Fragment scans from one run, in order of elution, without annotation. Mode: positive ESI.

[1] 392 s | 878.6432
126.0991|2
133.0820|3
171.1163|2
177.1143|3
185.0748|2
223.1510|2
365.1385|2
405.2093|2
437.3054|2
443.7775|2
451.1457|2
463.2397|2
501.5852|2
587.3610|2
593.7482|2
600.7935|2
679.4241|2
690.3533|2
861.6111|3
862.6235|4
863.9419|2
878.6396|100

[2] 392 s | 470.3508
99.0424|8
105.0365|8
113.1335|11
128.1546|8
133.0833|15
177.0906|9
362.2204|12
370.7320|19
371.2362|10
371.7597|10
373.2100|18
397.2287|10
453.3161|11
461.8349|100
462.3383|47
462.8397|36
464.3124|62
464.8109|32
468.3002|16
468.3870|30
468.7956|16
470.3489|59

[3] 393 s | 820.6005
161.1112|3
175.0936|4
177.1083|4
209.0996|3
252.9344|3
265.1587|4
267.1725|3
301.2686|4
309.1849|4
382.7224|3
441.2677|4
519.2824|3
631.3624|3
719.3301|3
792.9042|3
803.5629|6
804.5723|3
817.5829|12
818.4105|3
818.4376|3
818.5829|8
820.5974|100

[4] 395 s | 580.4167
133.0842|15
163.0755|11
177.1136|5
228.1333|4
255.1532|5
267.1591|5
289.1513|6
303.2234|5
361.1300|9
365.1355|4
459.1918|6
460.2014|5
481.3036|6
560.3541|4
571.9010|17
572.3952|6
572.9105|8
574.3804|9
574.9016|9
577.4178|6
578.1848|4
580.4136|100

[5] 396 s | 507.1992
105.0322|14
113.1307|1
117.0894|2
133.0858|7
155.0950|2
163.0731|7
164.0748|2
177.0907|2
177.1100|5
188.1021|2
199.1239|2
210.1156|2
211.0893|1
219.1164|2
221.1346|2
243.1491|2
265.1663|1
283.1818|1
327.1957|3
385.1642|3
406.2420|3
507.1979|100

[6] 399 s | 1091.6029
111.0426|28
129.0537|41
183.1003|26
201.1092|100
202.1148|25
273.1685|84
274.1704|20
401.2146|48
473.2687|29
474.2707|14
601.3178|34
673.3760|36
674.3846|19
801.4307|25
873.4830|16
874.4663|15
1001.5239|39
1002.5345|21
1073.5880|64
1074.5927|36
1075.5963|22
1091.5985|25

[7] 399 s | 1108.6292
111.0425|22
129.0545|28
183.1006|24
201.1099|100
202.1118|9
255.1602|15
256.1534|12
273.1674|26
383.2030|9
401.2143|30
402.2159|14
441.2092|7
473.2787|7
641.3069|17
673.3743|9
695.3593|17
841.4194|16
895.4665|14
1002.5190|9
1073.5972|8
1074.5842|8
1108.6216|64

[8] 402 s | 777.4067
101.0584|4
105.0321|21
106.0342|3
111.0432|18
112.0468|2
123.0436|4
129.0568|3
133.0866|2
147.0800|2
177.0901|39
178.0939|5
183.0992|5
201.1108|6
202.1214|2
255.1578|4
273.1681|2
377.1942|31
378.1980|7
707.4906|2
774.5609|3
775.5693|2
777.4049|100

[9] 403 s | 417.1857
105.0321|13
106.0366|2
111.0432|3
123.0410|2
165.0415|3
177.0904|14
178.0891|2
185.0041|2
201.1112|7
203.0210|3
239.0622|3
239.1471|2
257.0681|13
258.0738|2
275.0797|18
276.0801|2
318.2012|3
329.1259|5
361.0934|2
379.1037|5
385.1167|8
417.1842|100

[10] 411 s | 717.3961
105.0304|2
111.0418|5
137.0944|2
201.1126|4
202.1153|2
223.0959|2
255.1541|2
273.1692|3
277.1401|2
295.1497|4
305.0739|2
313.1651|2
401.2154|3
421.2076|2
423.1959|3
474.2780|4
495.2559|13
496.2606|4
513.2655|12
514.2678|6
697.4117|2
717.3929|100

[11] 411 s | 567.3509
133.0845|14
177.1120|13
183.2088|6
221.1369|9
227.2343|5
265.1625|8
271.2612|7
315.2858|7
371.2250|50
372.2247|5
553.4285|100
554.4328|13
567.3491|89

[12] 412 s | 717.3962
110.1026|2
111.0432|6
129.0539|6
163.0736|2
185.1181|3
201.1116|6
223.0954|3
241.1004|2
255.1545|3
273.1674|3
295.1491|4
305.0762|4
355.2783|3
423.1992|3
495.2534|16
496.2580|6
513.2661|20
514.2687|7
678.3980|3
682.4916|2
715.4764|4
717.3919|100

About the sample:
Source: Homo sapiens
MS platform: maXis
Material: skin swab
Project: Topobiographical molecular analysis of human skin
